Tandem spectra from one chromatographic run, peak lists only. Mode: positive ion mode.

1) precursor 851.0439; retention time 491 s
89.0610 (6), 133.0874 (21), 175.1006 (2), 177.1143 (10), 265.2528 (3), 287.1521 (3), 309.2819 (100), 310.2840 (23), 311.2887 (3), 331.1766 (3), 349.1866 (3), 375.2013 (2), 393.2111 (2), 419.2274 (2), 437.2408 (4), 481.2682 (3), 525.2945 (3)

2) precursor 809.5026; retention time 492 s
89.0610 (7), 133.0879 (15), 177.1134 (9), 195.0889 (5), 200.2407 (4), 265.2556 (3), 309.2814 (100), 310.2851 (29), 311.2881 (4), 349.1877 (4), 437.2397 (3), 481.2646 (6), 525.2894 (3), 569.3232 (3), 633.5137 (4), 806.4857 (7), 806.9880 (8), 809.4943 (93)

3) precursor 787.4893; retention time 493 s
89.0611 (4), 133.0878 (11), 135.1203 (3), 173.0796 (3), 177.1143 (6), 184.0752 (26), 217.1046 (3), 265.2571 (7), 309.2823 (100), 310.2841 (24), 311.2875 (4), 375.2068 (3), 481.2669 (5), 765.4701 (3), 784.4811 (6), 784.9643 (4), 785.4832 (2), 787.4809 (92)

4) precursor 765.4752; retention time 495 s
89.0628 (6), 131.0682 (3), 133.0864 (14), 177.1139 (8), 199.1003 (3), 265.2532 (5), 309.2826 (100), 310.2876 (24), 311.2881 (3), 365.1088 (12), 481.2701 (4), 525.2926 (3), 699.4274 (3), 743.4542 (3), 762.4654 (6), 762.9570 (5), 763.4626 (3), 765.4679 (88)

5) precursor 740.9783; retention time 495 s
89.0584 (3), 133.0874 (11), 177.1132 (7), 217.1047 (2), 265.2563 (3), 309.2816 (100), 310.2854 (25), 311.2908 (2), 331.1842 (3), 349.1909 (2), 365.1068 (3), 375.2055 (4), 383.3306 (2), 419.2388 (2), 481.2740 (4), 525.2921 (3)

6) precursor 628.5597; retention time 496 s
95.0875 (12), 109.1037 (14), 127.1134 (26), 133.0883 (8), 177.1154 (11), 183.1768 (23), 211.2073 (13), 309.2842 (6), 383.3203 (99), 384.3242 (24), 405.3036 (5), 411.3523 (100), 412.3568 (23), 413.3542 (5), 439.3831 (20), 440.3868 (5), 467.4156 (76), 468.4213 (20)

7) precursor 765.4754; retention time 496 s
89.0619 (7), 133.0877 (11), 135.1200 (3), 243.1264 (3), 265.2570 (4), 309.2829 (100), 310.2837 (21), 365.1113 (23), 393.2130 (3), 437.2398 (5), 481.2588 (6), 634.5238 (3), 699.4315 (4), 743.4525 (4), 743.9637 (4), 762.4576 (5), 762.9625 (5), 765.4678 (100)

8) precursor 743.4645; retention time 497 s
89.0611 (4), 133.0870 (7), 137.0636 (3), 177.1142 (3), 217.1090 (2), 265.2570 (3), 309.2831 (82), 310.2858 (26), 349.1797 (3), 365.1056 (3), 437.2373 (4), 467.4207 (3), 525.2952 (4), 721.4493 (4), 740.4585 (4), 740.9604 (3), 741.4492 (3), 743.4566 (100)

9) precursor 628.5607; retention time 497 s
95.0875 (10), 109.1032 (12), 123.1167 (4), 127.1136 (19), 155.1430 (8), 183.1754 (24), 211.2078 (10), 309.2830 (4), 383.3206 (100), 384.3250 (22), 405.3022 (5), 411.3525 (93), 412.3573 (23), 413.3595 (5), 439.3841 (16), 440.3849 (8), 467.4172 (67), 468.4210 (26)

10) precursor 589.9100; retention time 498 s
89.0629 (34), 124.0808 (23), 133.0888 (100), 144.0798 (37), 166.0915 (35), 177.1137 (71), 184.0781 (34), 188.1054 (16), 221.1416 (15), 309.2848 (15), 365.1140 (15), 377.2177 (32)

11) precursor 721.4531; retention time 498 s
89.0614 (10), 133.0894 (16), 184.0739 (8), 265.2545 (5), 290.2140 (11), 309.2836 (100), 310.2870 (22), 365.1196 (6), 437.2436 (8), 467.4143 (9), 633.5115 (7), 718.4390 (5), 721.4429 (99)

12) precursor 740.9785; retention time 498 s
89.0629 (5), 132.1034 (5), 133.0904 (13), 305.1632 (5), 309.2816 (100), 310.2855 (23), 365.1090 (5), 419.2392 (4), 437.2462 (5), 701.5040 (5)

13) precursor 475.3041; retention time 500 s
251.0503 (68), 252.0526 (18), 279.0373 (5), 307.1143 (100), 307.2776 (4), 308.1138 (17), 363.1765 (70), 364.1803 (17), 419.2447 (6), 420.2490 (5)

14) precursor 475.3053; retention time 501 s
251.0514 (80), 252.0537 (8), 269.0586 (5), 307.1149 (100), 308.1178 (26), 363.1783 (92), 364.1794 (25), 419.2328 (7)

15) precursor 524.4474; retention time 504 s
165.0945 (100), 166.0977 (14), 191.0988 (3), 191.1429 (84), 192.1472 (7), 205.1275 (3), 522.6064 (6)

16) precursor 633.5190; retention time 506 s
109.1034 (2), 127.1139 (3), 183.1767 (3), 211.2104 (2), 383.3223 (13), 384.3235 (4), 405.3060 (5), 411.3569 (13), 412.3564 (5), 413.3667 (2), 433.3375 (7), 439.3917 (3), 467.4186 (9), 468.4253 (4), 469.4235 (2), 489.3996 (6), 490.4096 (3), 633.5181 (100)

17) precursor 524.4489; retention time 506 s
88.0788 (5), 137.1006 (3), 165.0950 (93), 166.0963 (17), 191.1427 (100), 192.1477 (10), 205.1237 (4), 307.2686 (3), 522.6096 (9)

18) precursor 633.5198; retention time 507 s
109.1042 (2), 127.1149 (4), 133.0909 (2), 183.1796 (4), 383.3250 (11), 384.3291 (4), 405.3058 (6), 406.3121 (2), 411.3567 (12), 412.3615 (4), 433.3388 (6), 439.3860 (2), 461.3739 (2), 467.4185 (11), 468.4218 (6), 489.4031 (5), 490.4103 (2), 633.5197 (100)

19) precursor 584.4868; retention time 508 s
89.0621 (59), 133.0891 (100), 134.0923 (10), 165.0952 (7), 177.1168 (41), 221.1447 (11), 283.1793 (7), 327.2086 (7), 365.1110 (8), 371.2356 (53), 372.2422 (13), 558.0312 (6), 581.8684 (9)

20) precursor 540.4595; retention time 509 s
89.0625 (38), 133.0632 (8), 133.0892 (100), 134.0899 (6), 177.1149 (50), 195.0928 (13), 327.2090 (62), 328.2100 (12), 365.1132 (16)

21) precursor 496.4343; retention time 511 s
89.0631 (57), 133.0894 (100), 165.0958 (12), 177.1157 (17), 239.1497 (14), 283.1808 (49), 284.1860 (11), 494.5780 (65)

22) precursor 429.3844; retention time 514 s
137.0969 (6), 164.0764 (28), 164.1135 (5), 165.0953 (100), 166.0987 (18), 177.0923 (5), 205.1260 (8)

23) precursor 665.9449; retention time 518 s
111.0477 (3), 133.0906 (8), 177.1210 (3), 221.1470 (3), 252.1321 (3), 309.2029 (3), 309.2890 (100), 310.2901 (18), 311.2997 (3), 365.1160 (3), 479.2645 (3), 622.0499 (14)

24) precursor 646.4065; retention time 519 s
83.0870 (2), 87.0458 (2), 89.0639 (4), 99.0458 (2), 109.1032 (1), 111.0457 (2), 133.0919 (4), 265.2604 (2), 309.2876 (70), 310.2892 (18), 311.3062 (2), 391.2085 (1), 393.2156 (3), 437.2494 (2), 479.2550 (2), 481.2687 (2), 646.4054 (100)

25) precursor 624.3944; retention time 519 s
309.2863 (4), 478.0019 (4), 540.0198 (10), 558.0289 (3), 622.0442 (100), 624.3917 (8)

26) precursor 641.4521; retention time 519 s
89.0606 (3), 95.0895 (4), 121.1036 (3), 133.0905 (8), 177.1145 (4), 199.0999 (2), 309.2867 (100), 310.2895 (20), 349.1953 (3), 391.2089 (2), 435.2349 (3)

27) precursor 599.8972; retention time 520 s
89.0624 (3), 99.0458 (3), 107.0875 (2), 109.1047 (2), 111.0470 (2), 121.1037 (2), 133.0891 (7), 135.1192 (3), 177.1139 (2), 265.2575 (3), 309.2837 (100), 310.2868 (23), 311.2924 (2)

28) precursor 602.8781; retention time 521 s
89.0619 (2), 111.0471 (2), 133.0893 (3), 149.1395 (2), 165.0940 (2), 175.1479 (2), 309.2843 (81), 310.2892 (17), 311.2863 (2), 349.1902 (2), 391.2023 (2), 435.2301 (2), 523.2750 (2), 602.8763 (100)

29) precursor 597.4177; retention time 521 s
89.0619 (4), 95.0865 (2), 99.0445 (2), 109.1038 (2), 121.1041 (2), 133.0884 (6), 135.1207 (3), 177.1176 (3), 265.2573 (3), 309.2848 (100), 310.2897 (17), 435.2255 (2), 437.2442 (2)

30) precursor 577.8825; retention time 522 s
89.0629 (4), 99.0465 (3), 121.1054 (2), 133.0875 (5), 135.1205 (2), 177.1138 (3), 265.2581 (3), 309.2840 (100), 310.2875 (20), 311.2918 (3)

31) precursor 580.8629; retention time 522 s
99.0460 (4), 109.1045 (2), 133.0894 (3), 135.1221 (2), 309.2841 (89), 310.2877 (23), 349.1888 (2), 391.2015 (4), 393.2214 (2), 479.2568 (2), 580.8621 (100)

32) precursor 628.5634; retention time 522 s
95.0883 (4), 109.1038 (12), 127.1140 (17), 155.1475 (6), 183.1787 (25), 211.2096 (10), 257.2148 (4), 309.2863 (8), 383.3226 (100), 384.3258 (21), 411.3543 (88), 412.3580 (30), 433.3360 (4), 439.3866 (19), 467.4178 (80), 468.4192 (22), 626.4034 (82), 626.9044 (44)

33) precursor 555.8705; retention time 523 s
89.0629 (5), 95.0885 (2), 133.0886 (6), 155.0718 (3), 177.1137 (3), 265.2537 (3), 305.1640 (2), 309.2843 (100), 310.2873 (22), 311.2952 (2)

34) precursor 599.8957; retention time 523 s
87.0451 (2), 89.0630 (4), 95.0894 (3), 121.1068 (2), 133.0878 (10), 135.1176 (3), 144.0809 (5), 166.0933 (4), 175.1487 (3), 177.1154 (6), 265.2538 (2), 309.2840 (100), 310.2885 (26), 311.2882 (2), 335.2972 (2), 349.1922 (2), 393.2191 (4), 437.2368 (3)

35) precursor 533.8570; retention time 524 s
89.0636 (3), 95.0886 (2), 99.0476 (2), 111.0484 (3), 121.1020 (3), 133.0889 (6), 135.1216 (3), 155.0729 (2), 165.0943 (6), 177.1113 (2), 265.2562 (3), 309.2844 (100), 310.2879 (24), 311.2937 (2), 331.1779 (3), 347.1763 (2), 419.2333 (2), 435.2323 (2)

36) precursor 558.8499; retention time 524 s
89.0630 (4), 111.0471 (2), 133.0891 (7), 166.0959 (4), 177.1136 (4), 265.2565 (4), 309.2839 (100), 310.2872 (24), 311.2914 (6), 349.1866 (2), 365.1166 (2), 391.1992 (2), 393.2170 (3), 558.8503 (50)

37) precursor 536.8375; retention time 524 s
89.0630 (3), 95.0879 (3), 99.0458 (2), 107.0875 (2), 121.1019 (3), 133.0906 (3), 195.0901 (2), 247.2488 (2), 265.2581 (3), 309.2227 (2), 309.2844 (100), 310.2870 (23), 375.2052 (2), 391.2024 (3), 419.2387 (2), 437.2520 (2), 521.2682 (2), 536.8337 (97)

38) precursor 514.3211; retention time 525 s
83.0747 (3), 89.0621 (4), 95.0876 (3), 97.1034 (4), 99.0450 (3), 107.0880 (2), 114.0955 (3), 133.0901 (2), 165.0942 (12), 166.0977 (4), 175.1470 (3), 191.1414 (3), 309.2852 (82), 310.2287 (2), 310.2864 (16), 311.2874 (3), 511.8366 (2), 514.3200 (100)

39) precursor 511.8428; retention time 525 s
89.0627 (7), 97.1055 (3), 99.0455 (4), 107.0874 (3), 121.1047 (3), 123.1190 (3), 133.0887 (5), 165.0935 (7), 175.1475 (4), 177.1179 (8), 265.2552 (3), 279.0411 (3), 309.2844 (100), 310.2866 (27), 311.2886 (3), 433.2145 (3), 479.2634 (3)

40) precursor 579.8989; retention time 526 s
81.0710 (4), 89.0615 (6), 95.0884 (5), 109.1032 (4), 133.0861 (7), 165.0915 (6), 177.1155 (5), 309.2839 (100), 310.2899 (25), 349.1892 (7), 393.2170 (4), 437.2407 (4)

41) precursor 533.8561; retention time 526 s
89.0625 (6), 133.0894 (7), 149.1361 (2), 165.0947 (3), 177.1152 (3), 265.2579 (5), 309.1945 (2), 309.2855 (100), 310.2884 (23), 349.1884 (2), 393.2155 (4), 481.2735 (2)

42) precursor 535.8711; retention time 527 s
83.0877 (2), 89.0624 (6), 95.0881 (3), 109.1023 (3), 121.1025 (2), 133.0897 (7), 135.1192 (3), 165.0949 (2), 177.1165 (4), 247.2440 (2), 265.2581 (3), 309.2840 (100), 310.2876 (20), 311.2945 (3), 349.1921 (2), 393.2154 (3)

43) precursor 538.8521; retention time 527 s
95.0881 (2), 109.1018 (3), 121.1022 (3), 133.0882 (4), 135.1181 (4), 144.0804 (3), 195.0900 (2), 309.2843 (95), 310.2880 (29), 311.2906 (4), 349.1906 (4), 393.2111 (5), 437.2397 (3), 481.2736 (3), 525.2999 (4), 536.3305 (4), 536.8348 (4), 538.8509 (100)

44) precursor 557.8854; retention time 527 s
89.0620 (4), 133.0871 (8), 135.1207 (4), 165.0939 (4), 221.1422 (4), 309.2847 (100), 310.2834 (20), 311.2877 (4), 393.2149 (4), 437.2381 (4)

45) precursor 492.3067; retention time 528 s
81.0745 (3), 89.0643 (3), 95.0877 (6), 121.1041 (5), 133.0891 (10), 165.0944 (3), 177.1124 (4), 265.2594 (6), 309.2845 (100), 310.2877 (20), 311.2926 (4), 492.3049 (12)

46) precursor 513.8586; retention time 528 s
89.0614 (4), 95.0879 (4), 97.1040 (2), 109.1027 (3), 121.1062 (2), 123.1189 (2), 133.0890 (4), 135.1200 (4), 165.0945 (6), 177.1133 (2), 265.2589 (4), 309.2847 (100), 310.2871 (20), 311.2884 (3), 349.1900 (2), 393.2177 (3)

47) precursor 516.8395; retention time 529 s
81.0718 (3), 109.1047 (3), 121.1040 (5), 133.0871 (5), 135.1183 (4), 165.0942 (19), 166.0970 (4), 175.1460 (5), 191.1457 (3), 265.2563 (5), 305.1619 (3), 309.2851 (100), 310.2881 (25), 349.1891 (3), 393.2131 (4), 437.2387 (3), 514.8259 (4), 516.8370 (90)

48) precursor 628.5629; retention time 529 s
95.0874 (8), 109.1027 (9), 123.1230 (4), 127.1147 (21), 183.1781 (26), 211.2101 (11), 355.2858 (4), 383.3228 (100), 384.3241 (22), 385.3282 (4), 411.3546 (100), 412.3580 (27), 413.3587 (5), 439.3830 (17), 467.4196 (75), 468.4196 (23), 469.4271 (4), 489.4021 (4)

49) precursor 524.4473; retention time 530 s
88.0792 (5), 165.0942 (100), 166.0981 (11), 191.1421 (86), 192.1452 (10), 205.1257 (4), 309.2831 (6), 522.6097 (5)

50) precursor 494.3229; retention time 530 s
89.0618 (5), 95.0878 (4), 109.1049 (4), 121.1054 (3), 133.0885 (10), 135.1193 (4), 165.0952 (3), 309.2845 (82), 310.2888 (10), 393.2143 (3), 429.2664 (4), 437.2437 (3), 492.3163 (3), 494.3217 (100)

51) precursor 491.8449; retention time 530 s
109.1027 (10), 121.1032 (13), 135.1205 (8), 165.0949 (12), 187.0416 (8), 265.2544 (8), 309.2831 (100), 310.2868 (22), 311.2892 (7)

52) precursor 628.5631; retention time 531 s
95.0894 (6), 109.1028 (9), 127.1141 (15), 155.1464 (7), 183.1775 (27), 211.2082 (11), 283.2688 (5), 383.3223 (84), 384.3235 (21), 385.3315 (5), 405.3035 (4), 411.3538 (100), 412.3575 (28), 433.3395 (4), 439.3881 (19), 467.4181 (71), 468.4223 (25), 469.4263 (4)

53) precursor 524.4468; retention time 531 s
88.0784 (2), 137.0968 (3), 165.0937 (100), 166.0976 (11), 191.1423 (91), 192.1451 (9), 205.1276 (2), 309.2845 (2), 522.6076 (9)

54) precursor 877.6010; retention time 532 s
89.0620 (1), 133.0885 (2), 177.1153 (1), 307.2683 (1), 309.2848 (12), 310.2882 (11), 311.2912 (3), 873.5638 (1), 873.6520 (1), 874.5847 (1), 874.6529 (2), 877.6013 (100)

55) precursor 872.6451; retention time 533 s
89.0621 (4), 133.0883 (10), 177.1146 (6), 184.0764 (3), 307.2702 (2), 309.2841 (100), 310.2880 (22), 311.2917 (2), 353.3125 (4), 855.6174 (3), 872.6449 (11)

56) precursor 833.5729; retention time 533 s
86.0995 (1), 89.0615 (1), 125.0021 (1), 133.0893 (2), 165.0942 (4), 166.0976 (1), 184.0766 (24), 185.0815 (2), 191.1429 (3), 192.1470 (1), 307.2687 (1), 309.2839 (10), 310.2877 (9), 311.2901 (3), 829.6211 (1), 830.6281 (1), 830.7296 (1), 833.5750 (100)

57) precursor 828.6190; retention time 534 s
89.0619 (3), 133.0890 (10), 165.0942 (6), 177.1148 (5), 184.0768 (37), 185.0794 (2), 191.1420 (5), 309.2845 (100), 310.2878 (21), 311.2923 (3), 353.3112 (2), 811.5898 (3), 828.6196 (9)

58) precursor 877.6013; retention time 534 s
133.0899 (5), 165.0948 (8), 177.1148 (5), 245.2292 (3), 263.2422 (4), 270.2850 (10), 307.2684 (19), 308.2706 (7), 309.2848 (13), 310.2842 (15), 383.3176 (4), 411.3456 (5), 468.4178 (3), 633.5132 (8), 873.5708 (22), 874.5790 (37), 875.5685 (12), 877.6022 (100)

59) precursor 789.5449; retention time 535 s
133.0856 (1), 177.1153 (1), 181.0755 (1), 184.0762 (18), 185.0762 (1), 307.2657 (1), 309.2840 (8), 310.2866 (9), 311.2917 (3), 603.5482 (1), 605.5586 (1), 606.5579 (1), 786.5264 (1), 786.6043 (1), 789.5463 (100)

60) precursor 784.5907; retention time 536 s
89.0627 (3), 133.0886 (11), 177.1144 (4), 184.0768 (18), 307.2706 (2), 309.2844 (100), 310.2872 (23), 311.2914 (2), 353.3111 (3), 767.5692 (3), 784.5908 (7)

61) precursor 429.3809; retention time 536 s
136.0787 (22), 137.0987 (4), 149.0985 (6), 151.0822 (3), 163.0856 (4), 163.1155 (5), 164.0736 (66), 165.0946 (100), 166.0963 (13), 167.0710 (6), 177.0943 (6), 178.0938 (3), 191.1117 (9), 192.1133 (3), 205.1272 (11), 219.1416 (5), 415.3903 (7), 429.3862 (5)

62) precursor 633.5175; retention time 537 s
109.1025 (2), 127.1140 (4), 183.1768 (4), 211.2092 (3), 383.3207 (16), 384.3257 (4), 405.3067 (5), 406.3072 (2), 411.3539 (11), 412.3583 (5), 433.3364 (6), 439.3848 (2), 467.4160 (11), 468.4199 (4), 469.4230 (3), 489.3973 (5), 490.4035 (2), 633.5175 (100)

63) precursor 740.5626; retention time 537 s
89.0625 (3), 128.0713 (3), 130.0621 (2), 132.1033 (5), 133.0895 (9), 177.1149 (3), 184.0764 (3), 307.2655 (3), 309.2852 (100), 310.2881 (28), 353.3069 (2), 603.5475 (2), 740.5629 (2)

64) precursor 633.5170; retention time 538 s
127.1145 (5), 183.1781 (5), 211.2094 (2), 309.2852 (5), 383.3213 (12), 384.3275 (5), 405.3043 (8), 411.3535 (12), 412.3576 (4), 433.3377 (5), 434.3380 (2), 439.3842 (2), 467.4177 (11), 468.4216 (3), 469.4257 (3), 489.3993 (5), 490.3994 (2), 633.5163 (100)

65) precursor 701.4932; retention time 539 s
109.1067 (2), 163.0612 (4), 165.0922 (3), 184.0757 (10), 307.2708 (4), 309.2802 (3), 310.2874 (7), 365.1138 (13), 633.5193 (6), 701.4920 (100)

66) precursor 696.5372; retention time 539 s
133.0896 (5), 165.0921 (5), 184.0761 (3), 307.2627 (4), 309.2828 (100), 310.2852 (27), 311.2896 (3), 633.5110 (10), 634.5156 (4), 635.5222 (5), 693.4337 (5)

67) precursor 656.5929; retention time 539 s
177.1180 (11), 309.2827 (62), 310.2866 (100), 311.2877 (16), 383.3262 (13), 465.3941 (11)

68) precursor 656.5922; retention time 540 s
165.0938 (43), 309.2838 (100), 310.2870 (82), 365.1068 (37), 383.3136 (38), 411.3554 (94), 465.4061 (36)

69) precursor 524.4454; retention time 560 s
137.0983 (3), 148.0979 (4), 165.0935 (100), 166.0972 (10), 191.1423 (95), 192.1442 (10), 205.1241 (5), 522.6049 (10)

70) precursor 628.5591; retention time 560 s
85.1040 (4), 95.0874 (7), 109.1038 (12), 127.1142 (24), 155.1473 (4), 183.1778 (18), 201.1538 (3), 211.2072 (12), 355.2921 (6), 383.3210 (100), 384.3246 (23), 405.3014 (4), 411.3523 (83), 412.3560 (22), 439.3846 (13), 467.4160 (75), 468.4214 (24), 489.3993 (5)

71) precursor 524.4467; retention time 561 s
88.0785 (4), 137.0980 (4), 148.0973 (4), 165.0934 (97), 166.0975 (12), 191.1417 (100), 192.1448 (11), 193.1469 (2), 205.1264 (3), 522.6049 (13)

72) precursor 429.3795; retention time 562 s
136.0875 (2), 137.0987 (6), 149.0961 (4), 163.0795 (4), 163.1134 (9), 164.0826 (8), 164.1100 (3), 165.0931 (100), 166.0974 (8), 175.1114 (2), 177.0936 (10), 187.1154 (4), 191.1105 (11), 205.1254 (13), 219.1396 (4), 303.2395 (3), 427.3482 (2), 429.3788 (10)

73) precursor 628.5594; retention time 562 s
81.0717 (4), 95.0893 (6), 109.1032 (10), 127.1137 (25), 183.1779 (25), 211.2088 (11), 355.2890 (7), 383.3217 (100), 384.3241 (26), 405.3043 (5), 411.3531 (96), 412.3564 (27), 433.3368 (5), 439.3856 (9), 440.3870 (4), 467.4169 (79), 468.4213 (28), 489.4039 (6)

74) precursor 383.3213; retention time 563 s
71.0898 (24), 85.1047 (23), 109.1010 (41), 127.1147 (31), 183.1765 (37), 383.3169 (100)

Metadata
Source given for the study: food metagenome
MS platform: maXis
Method: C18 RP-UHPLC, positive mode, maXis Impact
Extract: ethanol
Material: Milk_cows_fluid_1_fat
Dataset: GFOP - Food - Plate8 normalLQ
